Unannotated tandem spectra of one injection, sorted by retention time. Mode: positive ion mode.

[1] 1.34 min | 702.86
    362.7056 <4>
    430.8302 <44>
    566.6929 <100>
    634.5167 <38>

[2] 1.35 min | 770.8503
    362.7090 <4>
    430.7574 <13>
    498.7376 <29>
    566.7325 <28>
    634.6451 <100>
    702.5043 <83>

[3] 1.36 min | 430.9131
    226.8810 <15>
    294.7903 <15>
    362.6944 <100>

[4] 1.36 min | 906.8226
    362.7480 <2>
    430.7694 <6>
    498.6751 <8>
    566.6890 <10>
    634.6492 <33>
    702.5655 <46>
    770.5482 <100>
    838.5077 <43>
    872.6860 <7>

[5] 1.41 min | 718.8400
    378.7539 <4>
    430.7066 <4>
    446.6844 <45>
    498.7637 <2>
    566.7177 <3>
    582.1779 <3>
    582.6837 <100>
    634.6910 <4>
    650.5922 <36>

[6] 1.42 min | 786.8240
    378.8039 <4>
    430.7249 <3>
    498.5311 <3>
    514.6735 <31>
    566.6883 <4>
    582.6275 <29>
    634.7747 <7>
    650.0981 <2>
    650.6583 <100>
    702.7018 <13>
    718.4069 <75>

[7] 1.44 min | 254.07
    87.9388 <100>
    101.9957 <23>
    113.9387 <13>
    115.9827 <11>
    129.9604 <43>
    138.9449 <6>
    144.0156 <11>
    148.0358 <84>
    158.0314 <8>
    161.9999 <71>
    164.0046 <7>
    170.0118 <35>
    175.9991 <9>
    179.9282 <53>
    212.0359 <7>
    223.0857 <9>
    235.9812 <30>
    237.0605 <7>

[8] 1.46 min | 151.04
    109.8944 <100>
    113.9886 <2>
    127.8328 <5>
    129.8398 <4>
    131.9577 <23>
    133.0153 <6>
    139.1426 <3>

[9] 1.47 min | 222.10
    87.9262 <16>
    97.9855 <10>
    106.9182 <2>
    115.9835 <38>
    130.0222 <48>
    144.0263 <11>
    147.9676 <58>
    161.9954 <5>
    176.1628 <2>
    179.9263 <4>
    180.8061 <4>
    204.0703 <100>
    213.1385 <3>

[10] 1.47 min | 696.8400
    338.0045 <3>
    424.8360 <30>
    492.6663 <15>
    519.3637 <4>
    547.7791 <3>
    560.6391 <100>
    594.8179 <4>
    616.7795 <5>
    622.1767 <7>
    628.6058 <65>
    650.8829 <13>
    668.8032 <4>
    673.7856 <13>
    678.0362 <7>
    678.5831 <6>
    679.2053 <8>
    687.0649 <4>
    687.8327 <10>

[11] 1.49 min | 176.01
    87.9225 <3>
    102.0220 <8>
    107.9507 <3>
    114.0848 <5>
    115.8819 <5>
    118.0686 <3>
    129.9047 <13>
    131.9593 <30>
    134.0475 <4>
    135.0862 <4>
    136.0321 <6>
    140.0402 <6>
    147.1209 <3>
    147.9874 <10>
    156.9044 <4>
    157.9547 <100>
    158.9620 <18>
    167.0360 <12>

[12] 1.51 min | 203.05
    112.9232 <8>
    131.8834 <8>
    142.0283 <7>
    142.9616 <12>
    144.0011 <3>
    154.9624 <3>
    157.1990 <5>
    157.9112 <3>
    158.9796 <3>
    160.1258 <4>
    161.0508 <6>
    162.0070 <8>
    170.8572 <2>
    172.0324 <3>
    175.0955 <16>
    184.9436 <100>
    185.8395 <5>
    194.0920 <15>

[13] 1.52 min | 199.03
    69.0020 <8>
    82.9857 <33>
    92.9310 <10>
    94.9522 <13>
    96.9996 <26>
    106.9482 <20>
    111.0484 <16>
    121.0113 <26>
    154.0157 <8>
    157.0465 <8>
    157.8587 <100>
    163.0195 <18>
    168.9050 <11>
    171.0466 <17>
    180.1107 <9>
    181.0613 <51>
    181.9206 <13>
    189.9698 <37>

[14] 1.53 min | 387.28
    214.0182 <17>
    318.8348 <15>
    325.2831 <3>
    327.1812 <6>
    328.0729 <4>
    329.2301 <100>
    330.3888 <13>
    340.9956 <8>
    343.2021 <10>
    345.8857 <3>
    350.9949 <3>
    357.3445 <5>
    363.8732 <3>
    369.0741 <20>
    369.9182 <7>
    371.2390 <3>
    376.1938 <3>
    378.3675 <5>

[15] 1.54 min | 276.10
    175.0902 <16>
    184.9747 <5>
    186.1759 <6>
    188.9723 <5>
    194.1524 <7>
    200.0706 <13>
    216.1520 <13>
    230.0009 <9>
    231.8198 <10>
    233.1086 <8>
    234.0279 <19>
    234.8741 <56>
    243.9755 <9>
    245.9225 <8>
    253.7162 <10>
    258.0498 <100>
    259.1184 <30>
    267.0641 <24>

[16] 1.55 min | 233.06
    143.0111 <32>
    168.9811 <5>
    173.0351 <15>
    187.0193 <10>
    187.8923 <4>
    189.1715 <4>
    192.0642 <5>
    200.9913 <6>
    203.0564 <13>
    204.2603 <5>
    205.0812 <11>
    210.0297 <4>
    211.8252 <13>
    214.9855 <100>
    216.1082 <14>
    224.1067 <12>
    224.7751 <5>
    233.0572 <38>

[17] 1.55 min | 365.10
    156.1749 <6>
    174.0667 <36>
    185.0340 <10>
    203.0659 <47>
    216.0406 <5>
    245.1101 <9>
    274.9993 <19>
    289.9718 <4>
    305.0319 <26>
    318.9766 <5>
    328.7878 <4>
    333.0783 <5>
    346.1790 <9>
    346.6798 <10>
    347.1803 <100>
    348.1365 <7>
    355.8703 <16>
    356.9832 <9>

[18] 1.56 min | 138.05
    56.0015 <5>
    69.0248 <4>
    71.9501 <11>
    81.9334 <5>
    91.9255 <5>
    94.8860 <5>
    96.0296 <100>
    96.8868 <15>
    107.8634 <9>
    108.8937 <3>
    110.0169 <33>
    111.0338 <20>
    117.0013 <10>
    120.0028 <70>
    121.1086 <14>
    125.9116 <14>
    129.0753 <18>

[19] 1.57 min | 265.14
    126.9207 <31>
    139.0128 <100>
    158.8474 <5>
    170.8856 <16>
    174.8464 <17>
    188.8027 <5>
    201.0965 <3>
    204.9316 <13>
    205.9919 <3>
    218.9154 <53>
    223.8552 <6>
    229.0993 <7>
    234.9467 <7>
    236.9305 <6>
    247.0338 <43>
    248.0933 <6>
    256.1801 <24>
    256.8007 <6>

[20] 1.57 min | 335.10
    172.9394 <16>
    184.9267 <4>
    203.0517 <56>
    215.1319 <3>
    245.0683 <60>
    260.1472 <7>
    261.1375 <3>
    274.1925 <3>
    275.0484 <30>
    276.0663 <4>
    289.0189 <9>
    299.3303 <6>
    305.0140 <4>
    316.1100 <6>
    317.0119 <100>
    318.1376 <13>
    326.1303 <17>
    326.8658 <9>

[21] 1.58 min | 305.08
    172.9981 <42>
    215.0177 <24>
    225.2220 <4>
    229.8471 <7>
    240.7767 <3>
    244.0830 <3>
    245.0491 <28>
    246.1254 <4>
    256.8351 <3>
    259.0066 <9>
    269.0748 <6>
    275.0784 <5>
    286.1151 <11>
    286.9789 <100>
    287.8670 <6>
    294.9695 <4>
    295.8992 <19>
    296.6809 <6>

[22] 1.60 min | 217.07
    143.0503 <10>
    155.0871 <15>
    157.0226 <11>
    158.1509 <6>
    161.0061 <5>
    171.0133 <11>
    171.9392 <6>
    172.9184 <17>
    174.1198 <6>
    175.0335 <9>
    176.0364 <9>
    180.9088 <5>
    186.9361 <6>
    188.9899 <56>
    198.0554 <11>
    199.0733 <100>
    199.9606 <13>
    208.1354 <15>

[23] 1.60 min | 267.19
    143.0897 <2>
    194.2312 <2>
    206.9982 <3>
    208.1228 <100>
    209.2180 <3>
    220.9676 <12>
    230.8528 <7>
    239.0898 <4>
    249.1110 <31>
    257.8987 <6>

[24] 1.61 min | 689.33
    323.9483 <11>
    332.2801 <25>
    449.4522 <20>
    509.1584 <21>
    519.8655 <11>
    527.3318 <28>
    567.0522 <16>
    569.1813 <100>
    590.5212 <25>
    591.1103 <57>
    593.1644 <15>
    609.2190 <11>
    630.6161 <30>
    639.5579 <38>
    645.6212 <22>
    654.2384 <15>
    669.8765 <15>
    671.2441 <54>

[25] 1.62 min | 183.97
    85.9180 <4>
    101.1171 <6>
    101.9894 <4>
    112.1042 <7>
    123.9882 <49>
    124.8700 <9>
    126.0819 <4>
    127.9543 <6>
    138.0503 <17>
    142.0030 <100>
    142.8255 <53>
    151.9672 <14>
    156.1099 <13>
    165.0441 <9>
    165.9564 <99>
    167.0067 <9>
    174.0914 <9>
    174.7944 <10>

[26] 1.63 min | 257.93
    88.0942 <8>
    145.0157 <14>
    197.1331 <13>
    198.1632 <8>
    199.1610 <13>
    211.1407 <20>
    212.1500 <17>
    213.2633 <12>
    214.1205 <14>
    215.1738 <17>
    216.1508 <9>
    221.0949 <8>
    222.0008 <9>
    225.9973 <10>
    229.0298 <20>
    230.2444 <17>
    239.0616 <100>
    240.0544 <68>

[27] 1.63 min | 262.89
    142.9402 <8>
    163.0455 <2>
    164.8577 <100>
    190.9717 <3>
    203.0764 <7>
    216.1811 <5>
    216.9536 <6>
    219.0300 <3>
    220.0059 <3>
    221.0250 <9>
    225.9517 <3>
    234.1698 <4>
    234.8780 <4>
    244.1682 <27>
    244.7793 <36>
    245.2806 <27>
    246.2094 <5>
    253.7260 <4>

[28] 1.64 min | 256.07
    87.9270 <100>
    101.9928 <32>
    116.0473 <17>
    129.9949 <56>
    132.0756 <19>
    147.9746 <65>
    148.9917 <20>
    149.9438 <28>
    162.0380 <45>
    164.0082 <41>
    170.1279 <20>
    179.9426 <30>
    181.0696 <20>
    181.9852 <31>
    228.0991 <16>
    237.0617 <59>
    237.9818 <94>
    239.1904 <15>

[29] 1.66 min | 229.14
    101.1163 <2>
    128.9343 <19>
    146.9568 <24>
    151.1490 <2>
    170.0840 <4>
    183.0464 <6>
    187.0155 <3>
    193.0326 <8>
    198.2391 <2>
    201.0444 <7>
    211.0036 <100>
    212.1751 <3>

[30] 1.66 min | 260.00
    156.0250 <100>
    199.9432 <27>
    213.0135 <12>
    214.0973 <12>
    215.1660 <5>
    216.1202 <7>
    217.1215 <15>
    218.0921 <69>
    218.8203 <31>
    224.0751 <8>
    227.1364 <5>
    227.8937 <7>
    231.2139 <9>
    232.1001 <13>
    241.0465 <34>
    242.1505 <49>
    243.0190 <22>
    251.1327 <6>

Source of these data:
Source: Spheciospongia vesparium
Instrument: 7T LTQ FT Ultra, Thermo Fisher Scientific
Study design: Dissolved organic matter in reef seawater was profiled to test how sponge metabolism changes its composition. Seawater entering (inhalant) and exiting (exhalent) two Caribbean sponge species was compared with off reef seawater.
Sample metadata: material: seawater dissolved organic matter extract; method: reverse phase LC, positive ESI, FT-ICR; treatment: exhalent seawater; setting: near-shore hard bottom reef
Study: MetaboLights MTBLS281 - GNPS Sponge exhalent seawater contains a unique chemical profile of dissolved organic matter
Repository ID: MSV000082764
